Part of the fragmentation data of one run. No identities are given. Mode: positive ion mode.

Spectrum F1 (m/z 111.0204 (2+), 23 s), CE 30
77.9989, 28% / 78.9990, 9% / 87.0042, 59% / 88.0044, 100% / 89.0020, 25% / 90.5070, 9% / 97.0097, 20% / 98.5122, 8% / 99.5124, 39% / 100.5101, 10% / 113.9639, 15% / 115.9643, 11% / 131.9745, 8% / 133.9749, 9%

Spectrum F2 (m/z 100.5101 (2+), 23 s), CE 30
46.9748, 13% / 55.0541, 15% / 56.9652, 15% / 59.0605, 52% / 61.1369, 13% / 70.0126, 19% / 79.0184, 34% / 83.0137, 13% / 88.0043, 100% / 88.0233, 35% / 89.0022, 55% / 97.0098, 34% / 98.0076, 20% / 153.8676, 13%

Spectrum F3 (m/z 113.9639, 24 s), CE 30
42.0340, 4% / 44.0496, 3% / 55.9345, 2% / 71.9406, 3% / 72.9373, 100% / 73.9377, 2% / 90.0009, 24% / 90.9479, 44% / 91.0007, 8% / 99.0061, 9% / 100.0059, 4% / 108.9584, 5% / 113.9639, 43%

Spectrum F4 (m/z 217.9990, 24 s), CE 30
48.8873, 85% / 51.7998, 88% / 65.4338, 78% / 74.4335, 89% / 168.7138, 84% / 184.2674, 77% / 194.9440, 100%

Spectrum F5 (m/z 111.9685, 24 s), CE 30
42.0340, 20% / 70.9420, 1% / 78.9990, 8% / 79.9967, 4% / 88.0044, 100% / 89.0020, 47% / 90.0007, 4% / 97.0097, 24% / 98.0074, 13% / 100.0136, 3% / 101.0111, 1%

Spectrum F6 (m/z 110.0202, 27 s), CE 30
42.0340, 24% / 68.9935, 1% / 77.0012, 1% / 77.9989, 39% / 78.9990, 4% / 86.0066, 3% / 87.0042, 100% / 88.0044, 55% / 96.0095, 3% / 97.0097, 12% / 98.0145, 1%

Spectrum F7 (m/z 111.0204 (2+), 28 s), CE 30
77.9989, 29% / 87.0042, 66% / 88.0044, 100% / 89.0020, 27% / 89.5069, 8% / 90.5070, 8% / 97.0097, 20% / 98.5122, 9% / 99.5124, 38% / 100.5101, 11% / 113.9639, 17% / 115.9643, 11% / 131.9745, 10% / 133.9749, 9%

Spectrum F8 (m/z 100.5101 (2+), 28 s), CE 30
56.9651, 12% / 59.0286, 13% / 59.0606, 54% / 67.5103, 12% / 72.0446, 13% / 75.0359, 11% / 79.0180, 57% / 88.0043, 100% / 89.0023, 48% / 97.0095, 52% / 98.0086, 12% / 100.5099, 14% / 117.9598, 15% / 133.9735, 11%

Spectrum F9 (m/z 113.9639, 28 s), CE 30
42.0340, 4% / 44.0497, 3% / 55.9346, 2% / 71.9404, 3% / 72.9373, 100% / 73.9377, 1% / 80.9957, 1% / 90.0009, 20% / 90.9479, 49% / 91.0008, 7% / 99.0063, 7% / 100.0062, 2% / 108.9585, 6% / 113.9639, 44%

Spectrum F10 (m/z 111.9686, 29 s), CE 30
42.0340, 20% / 70.9420, 1% / 78.9991, 7% / 79.9967, 3% / 88.0044, 100% / 89.0021, 45% / 90.0007, 4% / 97.0097, 28% / 98.0074, 14% / 99.0059, 1% / 100.0134, 2% / 101.0110, 1% / 108.0202, 1%

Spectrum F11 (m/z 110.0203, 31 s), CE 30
42.0340, 24% / 59.0493, 2% / 68.9935, 3% / 77.0013, 2% / 77.9989, 65% / 78.9990, 5% / 86.0066, 3% / 87.0042, 100% / 88.0043, 62% / 90.0084, 2% / 97.0097, 7% / 98.0145, 5% / 107.0199, 3% / 110.0203, 6%

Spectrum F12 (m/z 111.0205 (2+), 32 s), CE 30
77.9989, 31% / 87.0042, 78% / 88.0044, 100% / 89.0021, 26% / 89.5069, 9% / 90.5071, 7% / 97.0098, 22% / 98.5122, 12% / 99.5125, 39% / 100.5102, 11% / 113.9640, 18% / 115.9643, 12% / 131.9746, 11% / 133.9749, 9%

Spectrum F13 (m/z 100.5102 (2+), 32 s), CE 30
55.0543, 19% / 59.0605, 53% / 62.4762, 11% / 67.5104, 12% / 70.0126, 14% / 77.1653, 11% / 79.0179, 51% / 88.0046, 100% / 89.0023, 41% / 97.0099, 45% / 98.0073, 19% / 104.1871, 10% / 115.9230, 10% / 133.9752, 11%

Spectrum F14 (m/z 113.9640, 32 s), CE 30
42.0340, 3% / 44.0496, 3% / 55.9346, 2% / 71.9403, 3% / 72.9373, 100% / 73.9376, 1% / 90.0009, 17% / 90.9479, 46% / 91.0008, 6% / 99.0061, 7% / 100.0061, 2% / 100.9435, 1% / 108.9585, 6% / 113.9639, 45%

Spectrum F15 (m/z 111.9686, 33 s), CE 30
42.0340, 19% / 70.9420, 2% / 78.9990, 7% / 79.9967, 3% / 88.0044, 100% / 89.0021, 47% / 90.0007, 3% / 97.0097, 29% / 98.0074, 14% / 100.0135, 2% / 101.0113, 1%

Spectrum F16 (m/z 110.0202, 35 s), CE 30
42.0340, 23% / 59.0493, 2% / 68.9934, 2% / 77.0013, 2% / 77.9989, 60% / 78.9990, 4% / 86.0066, 4% / 87.0041, 100% / 88.0043, 53% / 90.0083, 2% / 97.0097, 7% / 98.0145, 5% / 107.0198, 3% / 110.0202, 5%

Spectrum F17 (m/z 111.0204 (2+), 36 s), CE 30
77.9989, 33% / 87.0042, 93% / 87.5055, 10% / 88.0044, 100% / 88.5030, 8% / 89.0020, 25% / 97.0097, 23% / 98.5122, 9% / 99.5124, 30% / 100.5100, 10% / 113.9639, 21% / 115.9643, 12% / 131.9745, 10% / 133.9749, 9%

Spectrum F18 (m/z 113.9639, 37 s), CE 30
42.0340, 2% / 44.0496, 3% / 55.9345, 2% / 71.9404, 2% / 72.9373, 100% / 73.9378, 2% / 90.0009, 13% / 90.9479, 51% / 91.0007, 4% / 99.0061, 4% / 100.0060, 2% / 108.9585, 7% / 113.9639, 45%

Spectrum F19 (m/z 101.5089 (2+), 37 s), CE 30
49.4996, 2% / 56.9649, 23% / 58.5047, 9% / 59.0605, 5% / 60.0447, 2% / 61.0075, 2% / 67.5101, 18% / 70.0127, 35% / 76.5154, 4% / 79.0180, 100% / 85.0287, 2% / 88.0233, 28% / 89.0022, 3% / 90.5263, 6%

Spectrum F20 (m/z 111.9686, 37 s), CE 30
42.0340, 20% / 70.9420, 3% / 78.9990, 7% / 79.9967, 4% / 88.0044, 100% / 89.0021, 47% / 90.0008, 4% / 97.0097, 29% / 98.0074, 13% / 99.0063, 1% / 100.0126, 2% / 101.0114, 1% / 109.0184, 1% / 111.9688, 1%

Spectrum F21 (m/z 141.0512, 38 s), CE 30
56.9424, 17% / 72.9373, 7% / 82.0140, 45% / 97.9690, 27% / 100.0246, 90% / 101.0255, 9% / 113.9639, 100% / 116.9725, 23% / 117.9799, 8% / 118.0352, 25% / 118.9678, 20% / 123.0405, 6% / 131.9746, 19% / 141.0512, 5%

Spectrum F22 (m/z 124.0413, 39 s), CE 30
40.9874, 15% / 41.9882, 4% / 42.9849, 3% / 58.9979, 3% / 82.0140, 50% / 83.0147, 13% / 84.0115, 10% / 100.0245, 100% / 101.0255, 28% / 102.0220, 20% / 118.0352, 20% / 119.0362, 6% / 120.0325, 4% / 124.0413, 1%

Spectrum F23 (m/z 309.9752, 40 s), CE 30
132.9986, 3% / 222.9456, 2% / 240.9537, 96% / 241.9545, 25% / 241.9837, 2% / 258.9642, 100% / 259.9651, 26% / 268.9495, 2% / 276.9742, 9% / 277.9756, 3% / 281.9807, 4% / 286.9601, 9% / 287.9621, 2% / 304.9700, 5%

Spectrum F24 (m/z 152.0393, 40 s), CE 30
68.9823, 26% / 69.9830, 6% / 82.0139, 48% / 83.0146, 13% / 84.0115, 10% / 86.9929, 19% / 100.0246, 26% / 101.0254, 7% / 110.0090, 74% / 111.0100, 23% / 112.0063, 17% / 128.0195, 100% / 129.0208, 31% / 130.0168, 22%

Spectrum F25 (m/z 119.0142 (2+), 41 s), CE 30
72.0810, 53% / 82.0140, 24% / 84.9599, 80% / 100.0246, 84% / 101.0256, 17% / 102.0220, 14% / 102.9704, 13% / 105.0038, 17% / 106.9830, 16% / 110.0089, 16% / 115.9886, 21% / 128.0196, 100% / 130.0169, 12% / 146.0297, 16%

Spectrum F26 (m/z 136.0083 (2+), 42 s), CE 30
57.2484, 31% / 70.6463, 29% / 77.6392, 33% / 82.4050, 28% / 84.9598, 37% / 87.4060, 28% / 93.5087, 75% / 100.0253, 52% / 102.5139, 100% / 112.9766, 54% / 113.9890, 53% / 114.0222, 37% / 128.0200, 39% / 266.0536, 30%

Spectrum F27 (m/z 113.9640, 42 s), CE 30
42.0340, 2% / 44.0496, 5% / 71.0293, 5% / 71.9405, 3% / 72.9374, 100% / 73.9379, 2% / 90.0010, 10% / 90.9479, 29% / 91.0009, 6% / 99.0065, 3% / 100.0061, 2% / 103.0255, 3% / 108.9583, 2% / 113.9640, 43%

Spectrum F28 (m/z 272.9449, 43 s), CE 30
90.9768, 100% / 204.9578, 2% / 221.9317, 2%

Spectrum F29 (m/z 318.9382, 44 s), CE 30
84.0816, 1% / 90.9769, 100% / 204.9578, 6%

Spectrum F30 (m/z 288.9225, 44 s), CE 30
90.9769, 100% / 91.9801, 1% / 220.9350, 6%

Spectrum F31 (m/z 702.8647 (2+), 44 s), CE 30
158.9645, 17% / 226.9522, 100% / 227.9558, 3% / 294.9390, 2% / 362.9272, 6% / 430.9148, 2%

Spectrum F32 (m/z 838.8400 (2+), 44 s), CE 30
158.9644, 9% / 226.9521, 100% / 227.9559, 2% / 294.9398, 6% / 362.9274, 27% / 430.9147, 10% / 498.9010, 1%

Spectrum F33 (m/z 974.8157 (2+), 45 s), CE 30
158.9646, 8% / 226.9522, 100% / 227.9548, 3% / 294.9401, 10% / 362.9275, 51% / 363.9297, 2% / 430.9149, 28% / 431.9203, 1% / 498.9013, 4% / 566.8910, 3% / 634.8779, 2%

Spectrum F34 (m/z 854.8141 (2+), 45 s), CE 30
158.9643, 5% / 174.9385, 7% / 226.9522, 47% / 242.9261, 100% / 243.9301, 2% / 258.8992, 1% / 294.9392, 3% / 310.9142, 9% / 362.9276, 14% / 378.9015, 19% / 379.9030, 1% / 430.9146, 7% / 446.8893, 7% / 498.9005, 2%

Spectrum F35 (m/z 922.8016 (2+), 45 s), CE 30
158.9645, 5% / 174.9382, 6% / 226.9236, 2% / 226.9523, 52% / 242.9262, 100% / 243.9296, 2% / 294.9403, 4% / 310.9137, 12% / 362.9270, 21% / 378.9015, 24% / 430.9151, 12% / 446.8888, 12% / 498.9054, 3% / 566.8876, 2%

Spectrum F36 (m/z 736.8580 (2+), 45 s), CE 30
158.9645, 25% / 219.3990, 2% / 226.9231, 4% / 226.9523, 100% / 227.9557, 2% / 242.9265, 7% / 244.9248, 2% / 260.8994, 3% / 268.9787, 2% / 284.7199, 2% / 294.9401, 8% / 362.9279, 30% / 430.9151, 23% / 566.8815, 3%

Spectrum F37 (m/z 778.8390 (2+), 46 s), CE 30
158.9647, 25% / 174.9385, 10% / 223.7870, 3% / 226.9520, 100% / 242.9261, 44% / 294.9404, 5% / 362.9286, 39% / 378.9022, 12% / 430.9140, 34% / 446.8891, 8% / 498.9001, 5% / 826.1909, 3%

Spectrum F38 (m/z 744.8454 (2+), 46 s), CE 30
158.9647, 27% / 174.9378, 13% / 226.9523, 100% / 227.9565, 5% / 242.9264, 50% / 268.8522, 7% / 288.9238, 5% / 294.9393, 6% / 310.9177, 3% / 336.8391, 6% / 362.9276, 46% / 378.9005, 11% / 430.9150, 31% / 446.8873, 7%

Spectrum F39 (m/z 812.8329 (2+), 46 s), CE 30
158.9647, 28% / 174.9380, 6% / 226.9520, 100% / 242.9259, 44% / 294.9373, 8% / 362.9274, 41% / 378.9019, 14% / 430.9157, 44% / 446.8877, 9% / 498.9081, 11% / 1442.7856, 8%

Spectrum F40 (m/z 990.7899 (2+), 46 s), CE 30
158.9651, 4% / 174.9385, 5% / 226.9523, 58% / 242.9261, 100% / 242.9581, 4% / 258.9002, 3% / 294.9402, 6% / 310.9133, 14% / 362.9268, 30% / 378.9008, 42% / 430.9165, 15% / 446.8905, 19% / 498.9035, 3% / 566.8955, 3%

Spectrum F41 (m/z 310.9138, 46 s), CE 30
52.2758, 18% / 69.6281, 19% / 79.4109, 20% / 90.9769, 59% / 92.7890, 20% / 106.9502, 100% / 205.2134, 20%

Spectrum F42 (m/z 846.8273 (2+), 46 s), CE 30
158.9649, 27% / 174.9394, 8% / 226.9521, 100% / 242.9261, 44% / 362.9272, 43% / 378.9005, 15% / 430.9151, 46% / 439.1436, 10% / 446.8896, 13% / 498.9018, 9% / 551.0932, 6% / 566.8917, 8% / 711.1969, 12% / 733.1760, 11%

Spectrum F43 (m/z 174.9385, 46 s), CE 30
43.1886, 70% / 43.5211, 60% / 44.1370, 70% / 68.5796, 68% / 96.6447, 59% / 100.0387, 59% / 106.9514, 100% / 110.6850, 66% / 143.2129, 73% / 143.5266, 63%

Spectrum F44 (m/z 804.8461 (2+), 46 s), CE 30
154.4654, 13% / 158.9653, 30% / 226.9525, 100% / 242.9266, 31% / 362.9290, 43% / 430.9167, 33% / 509.4464, 13%

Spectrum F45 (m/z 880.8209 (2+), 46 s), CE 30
180.7005, 19% / 208.1507, 22% / 226.9523, 100% / 242.9261, 49% / 362.9278, 47% / 430.9142, 61% / 446.8901, 25% / 490.8376, 18% / 572.3049, 19% / 712.5998, 18% / 793.7128, 19% / 927.6875, 20%

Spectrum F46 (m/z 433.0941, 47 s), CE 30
104.9926, 5% / 135.0037, 3% / 150.9863, 3% / 165.0001, 6% / 182.0355, 2% / 191.0399, 5% / 200.0447, 2% / 203.0522, 9% / 263.0617, 3% / 267.0460, 14% / 272.0663, 4% / 365.1062, 100% / 366.1093, 11% / 387.0893, 6%

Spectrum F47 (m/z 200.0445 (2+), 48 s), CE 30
73.0286, 98% / 85.0286, 68% / 140.0234, 45% / 146.0233, 61% / 152.0234, 57% / 155.0286, 73% / 158.9968, 100% / 161.0285, 72% / 170.0339, 54% / 170.9970, 38% / 177.0074, 36% / 182.0338, 36% / 191.0391, 62% / 219.0182, 60%

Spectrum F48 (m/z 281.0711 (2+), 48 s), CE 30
73.0286, 69% / 85.0286, 80% / 127.0393, 32% / 153.0401, 33% / 158.9968, 41% / 161.0288, 33% / 174.0449, 36% / 174.9691, 52% / 182.0339, 57% / 183.0505, 58% / 186.9690, 38% / 191.0393, 100% / 200.0444, 50% / 219.0182, 49%

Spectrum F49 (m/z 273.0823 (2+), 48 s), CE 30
61.0285, 10% / 69.0337, 11% / 73.0286, 21% / 85.0286, 44% / 97.0286, 15% / 127.0393, 16% / 143.0192, 23% / 153.0399, 11% / 156.0427, 100% / 174.0455, 13% / 183.0506, 16% / 203.0407, 44% / 245.0513, 18% / 263.0622, 10%

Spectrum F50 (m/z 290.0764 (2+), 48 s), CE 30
73.0286, 18% / 85.0285, 23% / 127.0394, 8% / 146.0233, 20% / 152.0232, 15% / 155.0286, 34% / 158.9969, 11% / 161.0286, 23% / 170.0338, 16% / 182.0340, 36% / 191.0393, 100% / 191.5412, 12% / 200.0446, 60% / 219.0177, 14%

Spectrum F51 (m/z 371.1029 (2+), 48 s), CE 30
85.0286, 43% / 97.0286, 16% / 127.0394, 17% / 145.0499, 13% / 170.0340, 10% / 182.0339, 39% / 191.0393, 100% / 191.5413, 13% / 200.0447, 68% / 219.0183, 21% / 272.0657, 20% / 277.0012, 26% / 279.0020, 12% / 281.0718, 19%

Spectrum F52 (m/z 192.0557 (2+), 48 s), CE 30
61.0286, 24% / 73.0286, 100% / 85.0285, 75% / 97.0287, 35% / 123.0293, 22% / 127.0393, 30% / 138.0347, 29% / 143.0192, 59% / 153.0400, 22% / 155.0191, 43% / 161.0296, 35% / 173.0302, 38% / 185.0299, 35% / 203.0412, 28%

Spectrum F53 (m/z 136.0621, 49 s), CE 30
135.1217, 1% / 136.0223, 2% / 136.0621, 100%

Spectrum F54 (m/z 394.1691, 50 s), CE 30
53.5690, 7% / 53.8225, 7% / 70.7630, 8% / 76.3959, 7% / 119.5923, 7% / 127.5936, 8% / 134.6861, 7% / 140.0685, 100% / 157.5808, 8% / 174.3835, 9% / 266.5809, 7% / 343.8359, 7%

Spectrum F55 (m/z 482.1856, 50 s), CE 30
140.0685, 100% / 240.8426, 6% / 398.1970, 6% / 465.7722, 6%

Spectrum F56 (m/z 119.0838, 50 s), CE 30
58.0652, 34% / 59.0731, 100%

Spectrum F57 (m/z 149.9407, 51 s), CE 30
43.9959, 13% / 68.9824, 12% / 82.0138, 19% / 90.9034, 20% / 100.0247, 31% / 105.0035, 18% / 110.0090, 37% / 121.0285, 43% / 128.0193, 100% / 131.9305, 30% / 149.9409, 31%

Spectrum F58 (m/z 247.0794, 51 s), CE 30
70.0653, 3% / 118.0865, 100% / 124.0874, 12% / 130.0980, 31% / 247.0800, 26%

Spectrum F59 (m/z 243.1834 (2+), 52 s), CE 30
57.0701, 3% / 62.0602, 23% / 81.0701, 8% / 85.0652, 4% / 102.0916, 100% / 103.0952, 4% / 123.1171, 33% / 193.1391, 12% / 202.1082, 6% / 243.1838, 10% / 302.1971, 44% / 303.2000, 7% / 345.2394, 4% / 424.3049, 6%

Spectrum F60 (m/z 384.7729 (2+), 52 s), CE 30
81.0699, 8% / 102.0916, 100% / 123.1172, 22% / 184.1702, 35% / 193.1387, 8% / 202.1079, 19% / 234.1788, 11% / 284.1865, 10% / 285.2543, 11% / 334.7287, 17% / 335.2304, 8% / 384.7741, 14% / 585.3751, 26% / 586.3763, 8%

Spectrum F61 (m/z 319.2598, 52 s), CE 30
65.9009, 16% / 118.0864, 100% / 316.9937, 21%

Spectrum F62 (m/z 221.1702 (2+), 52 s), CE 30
58.0652, 76% / 62.0602, 34% / 81.0702, 16% / 102.0916, 100% / 103.0949, 7% / 123.1170, 74% / 124.1206, 9% / 140.1438, 12% / 163.0390, 39% / 221.1700, 17% / 258.1705, 93% / 259.1737, 11% / 302.1980, 18% / 380.2814, 16%

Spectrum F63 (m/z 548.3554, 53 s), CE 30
63.0308, 26% / 102.0915, 41% / 143.1493, 26% / 209.0041, 25% / 451.3941, 29% / 485.3611, 100% / 486.3640, 33%

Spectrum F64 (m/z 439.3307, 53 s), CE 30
80.9674, 47% / 202.1815, 100% / 206.2427, 53% / 236.7391, 47% / 273.9496, 61% / 275.1413, 50%

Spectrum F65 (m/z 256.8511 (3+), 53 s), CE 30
81.0696, 29% / 100.2743, 17% / 102.0918, 100% / 123.1173, 64% / 126.9676, 17% / 140.0684, 83% / 193.1398, 56% / 198.6323, 16% / 202.1090, 46% / 215.7665, 15% / 236.9987, 20% / 253.6415, 18% / 286.2251, 18% / 302.1982, 39%

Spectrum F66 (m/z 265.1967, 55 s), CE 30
102.0916, 100% / 123.1175, 45% / 146.1182, 38% / 220.7469, 20%

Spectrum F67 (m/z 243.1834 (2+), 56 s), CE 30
62.0601, 21% / 81.0702, 7% / 85.0652, 6% / 102.0916, 100% / 103.0949, 5% / 123.1171, 38% / 193.1391, 21% / 193.6415, 5% / 202.1080, 9% / 243.1828, 9% / 302.1971, 44% / 303.2011, 8% / 345.2390, 9% / 424.3083, 8%

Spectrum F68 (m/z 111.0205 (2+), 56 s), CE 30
77.9989, 27% / 87.0042, 100% / 87.5054, 10% / 88.0044, 58% / 88.5029, 8% / 89.0021, 16% / 89.5068, 8% / 97.0097, 20% / 98.5123, 12% / 99.5124, 25% / 100.5102, 9% / 113.9639, 20% / 115.9644, 6% / 131.9745, 9%

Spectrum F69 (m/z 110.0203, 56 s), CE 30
42.0340, 18% / 68.9939, 1% / 77.9989, 29% / 78.9993, 1% / 86.0066, 5% / 87.0042, 100% / 88.0044, 23% / 94.0120, 3% / 96.0095, 5% / 97.0097, 7% / 98.0144, 1% / 110.0201, 1%

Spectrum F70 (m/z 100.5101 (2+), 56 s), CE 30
55.0180, 10% / 55.0545, 15% / 58.0652, 4% / 59.0605, 100% / 60.0446, 12% / 72.0445, 9% / 72.0811, 5% / 79.0181, 11% / 82.0655, 3% / 83.0130, 6% / 83.0493, 5% / 83.0858, 7% / 88.0044, 5% / 88.0234, 3%

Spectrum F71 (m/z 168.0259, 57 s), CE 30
51.9403, 14% / 84.9602, 31% / 92.9670, 9% / 103.9833, 9% / 113.9634, 11% / 121.9935, 22% / 127.9554, 10% / 130.9817, 12% / 144.9976, 37% / 145.0101, 100% / 145.9672, 17% / 163.0206, 33% / 163.9765, 8%

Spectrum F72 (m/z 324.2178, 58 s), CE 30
60.8443, 82% / 73.6829, 84% / 96.4850, 96% / 151.5216, 93% / 180.5903, 100%

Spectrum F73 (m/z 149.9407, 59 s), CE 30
60.0791, 15% / 90.9031, 18% / 100.0243, 31% / 105.9639, 14% / 110.0091, 19% / 113.9640, 20% / 121.0291, 100% / 126.9717, 23% / 128.0195, 79%

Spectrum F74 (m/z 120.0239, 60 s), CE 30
73.0842, 45% / 80.0207, 25% / 120.0241, 100%

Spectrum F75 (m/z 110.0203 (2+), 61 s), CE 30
77.9989, 44% / 87.0042, 100% / 87.5055, 5% / 88.0044, 23% / 89.5069, 23% / 94.0120, 4% / 97.0098, 4% / 98.0146, 4% / 98.5122, 25% / 99.5124, 13% / 110.0203, 7% / 113.9639, 23% / 131.9746, 17% / 154.9907, 4%

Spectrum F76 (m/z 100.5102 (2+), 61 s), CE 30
59.0496, 14% / 59.0605, 100% / 60.0444, 13% / 70.0131, 15% / 70.5672, 12% / 71.3492, 12% / 79.0181, 44% / 83.0494, 13% / 88.0048, 22% / 88.0236, 19% / 140.2636, 12% / 144.7208, 12% / 158.8792, 13% / 169.3785, 12%

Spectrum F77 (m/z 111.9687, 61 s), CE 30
42.0340, 18% / 70.9421, 3% / 78.9989, 5% / 79.9965, 3% / 88.0045, 100% / 89.0022, 48% / 90.0006, 3% / 95.0123, 1% / 97.0098, 29% / 98.0074, 14% / 99.0060, 1% / 100.0128, 4% / 101.0114, 1%

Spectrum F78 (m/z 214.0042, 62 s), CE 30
55.0227, 90% / 74.0380, 92% / 108.4461, 84% / 156.3321, 89% / 188.1690, 100%

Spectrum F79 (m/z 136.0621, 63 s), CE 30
53.9393, 6% / 91.0547, 2% / 112.9765, 18% / 136.0622, 100%

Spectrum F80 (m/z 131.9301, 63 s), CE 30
44.0495, 2% / 72.9375, 8% / 86.0966, 100% / 88.0046, 5% / 89.9403, 8% / 90.9035, 9% / 90.9480, 2% / 107.9508, 5% / 113.9642, 9% / 131.9305, 4%

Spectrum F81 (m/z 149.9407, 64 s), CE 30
82.0139, 17% / 100.0245, 26% / 110.0088, 27% / 113.9637, 19% / 121.0288, 89% / 121.0390, 24% / 126.9720, 57% / 128.0197, 100% / 128.0298, 22% / 130.9670, 35% / 144.9833, 21% / 149.9410, 18%

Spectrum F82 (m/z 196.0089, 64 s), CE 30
45.0336, 21% / 93.0516, 23% / 126.9731, 30% / 130.9832, 24% / 131.9503, 30% / 144.9972, 100% / 172.9931, 56% / 188.9492, 22%

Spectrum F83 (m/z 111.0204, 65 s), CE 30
42.0340, 24% / 68.9940, 1% / 70.9420, 1% / 77.9989, 32% / 78.9990, 5% / 79.9966, 1% / 87.0042, 100% / 88.0044, 59% / 89.0021, 16% / 96.0095, 4% / 97.0097, 18% / 98.0073, 4% / 100.0118, 1% / 111.0202, 1%

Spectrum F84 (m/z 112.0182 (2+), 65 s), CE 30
70.9419, 5% / 78.9991, 7% / 88.0044, 100% / 88.5031, 24% / 89.0021, 56% / 89.5032, 5% / 90.0007, 5% / 97.0097, 31% / 98.0073, 18% / 99.5124, 29% / 100.5101, 19% / 115.9644, 11% / 117.9595, 6% / 133.9749, 8%

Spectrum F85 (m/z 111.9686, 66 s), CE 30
42.0340, 18% / 70.9421, 4% / 70.9581, 1% / 78.9989, 6% / 79.9968, 3% / 88.0044, 100% / 88.9526, 2% / 89.0021, 47% / 90.0009, 3% / 97.0097, 33% / 98.0074, 16% / 100.0118, 4% / 108.0201, 1% / 111.9687, 1%

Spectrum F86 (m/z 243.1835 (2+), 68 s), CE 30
57.0700, 21% / 62.0602, 15% / 81.0700, 9% / 85.0650, 23% / 102.0916, 66% / 123.1172, 32% / 164.6100, 15% / 193.1389, 100% / 193.6408, 15% / 202.1080, 45% / 243.1834, 8% / 302.1967, 17% / 324.2180, 12% / 345.2394, 41%

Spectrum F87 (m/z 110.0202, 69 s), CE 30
42.0340, 20% / 68.9936, 1% / 77.9989, 36% / 78.9990, 2% / 86.0066, 4% / 87.0042, 100% / 88.0044, 19% / 96.0096, 4% / 97.0098, 5%

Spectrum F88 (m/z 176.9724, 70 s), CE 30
114.9719, 100% / 119.0493, 15% / 132.9820, 18% / 149.0231, 17% / 160.0764, 27% / 173.9744, 14%

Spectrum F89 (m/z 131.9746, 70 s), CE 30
44.0496, 2% / 69.0702, 3% / 86.0967, 100% / 87.1000, 3% / 89.9402, 1% / 107.9505, 1% / 113.9640, 1%

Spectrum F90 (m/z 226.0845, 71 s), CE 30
80.0578, 71% / 87.8756, 62% / 93.0700, 89% / 94.0733, 85% / 166.0590, 100% / 167.2193, 72%

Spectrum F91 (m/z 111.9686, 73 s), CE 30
42.0340, 17% / 70.9419, 2% / 78.9990, 6% / 79.9966, 3% / 88.0044, 100% / 88.9526, 3% / 89.0021, 47% / 90.0008, 4% / 97.0097, 29% / 98.0074, 15% / 100.0121, 6% / 101.0114, 2% / 108.0201, 4% / 109.0180, 2%

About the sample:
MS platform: Thermo Orbitrap Exploris 120
Study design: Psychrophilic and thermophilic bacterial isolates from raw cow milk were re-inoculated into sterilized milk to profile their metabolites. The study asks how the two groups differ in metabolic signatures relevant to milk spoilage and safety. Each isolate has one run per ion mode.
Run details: treatment: thermophilic isolate inoculated, 55 C for 48 hours; group: thermophile; method: positive ion mode; material: sterilized milk culture; strain: isolate DR1
Dataset: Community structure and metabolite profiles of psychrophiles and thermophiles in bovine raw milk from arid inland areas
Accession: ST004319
